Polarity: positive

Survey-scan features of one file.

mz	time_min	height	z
543.447	16.47	1.5e2	-
609.607	16.47	1.5e2	-
487.385	16.47	1.5e2	-
658.505	16.47	1.3e2	-
686.648	16.47	1.3e2	-
367.306	16.47	1.2e2	-
460.383	16.47	9.8e1	-
758.597	16.47	9.6e1	1
415.304	16.47	8.0e1	-
730.713	16.47	5.4e1	-
716.549	16.47	5.3e1	-
515.429	16.48	1.3e2	-
663.656	16.48	9.9e1	-
639.661	16.48	7.6e1	-
365.294	16.48	6.2e1	-
284.299	16.48	6.1e1	-
732.718	16.48	5.8e1	-
490.430	16.49	1.6e2	-
668.597	16.49	1.4e2	-
499.405	16.49	1.2e2	-
675.642	16.49	1.0e2	-
696.623	16.49	1.0e2	-
639.534	16.49	8.5e1	-
394.345	16.49	8.0e1	-
363.291	16.49	6.8e1	-
420.357	16.49	6.2e1	-
705.692	16.49	4.7e1	-
448.356	16.50	1.8e2	-
446.369	16.50	8.3e1	-
716.695	16.50	6.9e1	-
472.379	16.50	6.9e1	-
143.965	16.50	4.1e1	-
659.627	16.51	9.5e1	-
514.537	16.51	6.3e1	-
927.253	16.51	4.1e1	-
585.500	16.52	1.5e2	-
672.631	16.52	1.4e2	-
623.619	16.52	1.2e2	-
712.627	16.52	1.2e2	-
355.303	16.52	8.2e1	-
691.687	16.52	7.8e1	-
403.303	16.52	7.8e1	-
407.339	16.52	6.8e1	-
751.529	16.52	6.5e1	-
924.265	16.52	5.6e1	1
702.551	16.52	1.8e2	-
629.547	16.52	1.5e2	-
661.492	16.52	1.3e2	1
439.397	16.52	1.1e2	-
553.444	16.52	9.8e1	-
706.702	16.52	7.1e1	-
409.356	16.52	7.0e1	-
876.672	16.52	5.7e1	-
500.516	16.52	5.2e1	-
628.574	16.53	1.8e2	-
459.362	16.53	1.5e2	-
635.619	16.53	1.4e2	-
705.523	16.53	1.4e2	-
698.616	16.53	1.3e2	-
637.637	16.53	1.2e2	-
484.493	16.53	1.2e2	-
470.466	16.53	9.6e1	-
429.321	16.53	8.2e1	-
626.546	16.54	1.8e2	-
611.532	16.54	1.0e2	-
380.320	16.54	8.9e1	-
426.395	16.54	8.9e1	-
728.683	16.54	7.4e1	-
790.591	16.54	7.4e1	-
716.707	16.54	7.4e1	-
511.405	16.54	7.1e1	-
833.640	16.54	6.1e1	-
834.630	16.54	5.3e1	-
541.558	16.55	7.6e1	-
644.478	16.55	7.3e1	-
772.598	16.55	5.7e1	-
313.246	16.55	5.5e1	-
615.178	16.55	4.9e1	-
432.350	16.55	4.7e1	-
816.632	16.55	4.6e1	-
453.340	16.56	1.6e2	-
658.625	16.56	1.5e2	-
617.471	16.56	1.5e2	-
627.539	16.56	1.3e2	-
476.415	16.56	1.3e2	-
666.677	16.56	1.2e2	-
726.628	16.56	1.1e2	-
655.567	16.56	1.1e2	-
583.488	16.56	1.1e2	-
581.476	16.56	9.2e1	-
469.443	16.56	8.8e1	-
405.327	16.56	7.1e1	-
525.412	16.56	6.9e1	-
679.551	16.56	6.8e1	-
370.334	16.56	3.7e1	-
451.395	16.57	1.6e2	-
640.575	16.57	1.5e2	-
599.509	16.57	1.5e2	-
545.480	16.57	1.4e2	-
654.593	16.57	1.3e2	-
459.354	16.57	1.3e2	-
671.578	16.57	1.2e2	-
392.313	16.57	8.3e1	-
338.345	16.57	5.0e1	-
654.204	16.57	4.2e1	-
638.649	16.57	1.5e2	-
452.408	16.57	1.5e2	-
609.606	16.57	1.5e2	-
435.369	16.57	1.3e2	-
582.488	16.57	1.2e2	-
484.485	16.57	1.1e2	-
570.587	16.57	9.1e1	-
460.381	16.57	8.7e1	-
740.650	16.57	8.7e1	-
700.192	16.57	8.5e1	-
667.524	16.57	6.7e1	-
784.643	16.57	5.0e1	-
465.411	16.58	1.8e2	-
479.424	16.58	1.8e2	-
575.532	16.58	1.6e2	-
624.203	16.58	1.5e2	1
661.644	16.58	1.0e2	-
380.326	16.58	1.0e2	-
692.696	16.58	9.8e1	-
458.365	16.58	6.0e1	-
557.460	16.59	1.6e2	-
501.409	16.59	1.3e2	-
682.620	16.59	1.1e2	-
629.572	16.59	1.0e2	-
699.574	16.59	9.7e1	-
366.318	16.59	8.8e1	-
542.563	16.59	8.2e1	-
790.616	16.59	7.3e1	-
429.328	16.59	7.2e1	-
730.706	16.59	5.3e1	-
835.639	16.59	4.8e1	-
610.616	16.60	1.7e2	-
513.417	16.60	1.3e2	-
448.375	16.60	1.1e2	-
696.632	16.60	1.0e2	-
453.416	16.60	9.7e1	-
570.596	16.60	8.5e1	-
394.339	16.60	8.4e1	-
472.386	16.60	7.4e1	-
711.595	16.60	7.4e1	-
368.314	16.60	6.5e1	-
349.289	16.60	6.1e1	-
406.339	16.60	5.6e1	-
378.310	16.60	5.6e1	-
653.679	16.60	5.3e1	-
477.409	16.61	1.6e2	-
489.410	16.61	1.6e2	-
633.610	16.61	1.4e2	-
678.679	16.61	1.3e2	-
651.655	16.61	1.0e2	-
345.247	16.61	7.9e1	-
434.376	16.61	7.8e1	-
626.201	16.61	6.9e1	-
718.711	16.61	6.5e1	-
688.517	16.61	5.2e1	-
760.591	16.61	5.2e1	-
833.623	16.61	4.9e1	-
904.697	16.61	4.4e1	-
481.443	16.62	1.8e2	-
658.514	16.62	1.4e2	-
514.431	16.62	1.0e2	-
697.580	16.62	9.0e1	-
727.623	16.62	7.9e1	-
694.707	16.62	6.5e1	-
398.362	16.62	6.3e1	-
427.397	16.62	6.0e1	-
747.564	16.62	5.7e1	-
465.406	16.63	1.9e2	-
619.593	16.63	1.6e2	-
688.666	16.63	1.3e2	-
624.533	16.63	1.0e2	-
693.707	16.63	5.5e1	-
644.479	16.63	5.5e1	-
402.292	16.63	4.8e1	-
584.507	16.63	1.7e2	-
690.668	16.63	1.6e2	-
487.393	16.63	1.5e2	-
397.341	16.63	9.6e1	-
470.469	16.63	9.0e1	-
457.352	16.63	8.7e1	-
511.391	16.63	6.4e1	-
444.358	16.63	6.1e1	-
418.342	16.63	4.6e1	-
610.525	16.64	1.2e2	-
638.561	16.64	1.1e2	-
645.611	16.64	1.1e2	-
611.515	16.64	9.0e1	-
417.325	16.64	6.4e1	-
442.360	16.64	6.3e1	-
621.439	16.64	4.8e1	-
313.246	16.64	4.8e1	-
732.721	16.64	4.7e1	-
445.334	16.65	1.9e2	-
450.405	16.65	1.6e2	-
503.424	16.65	1.5e2	-
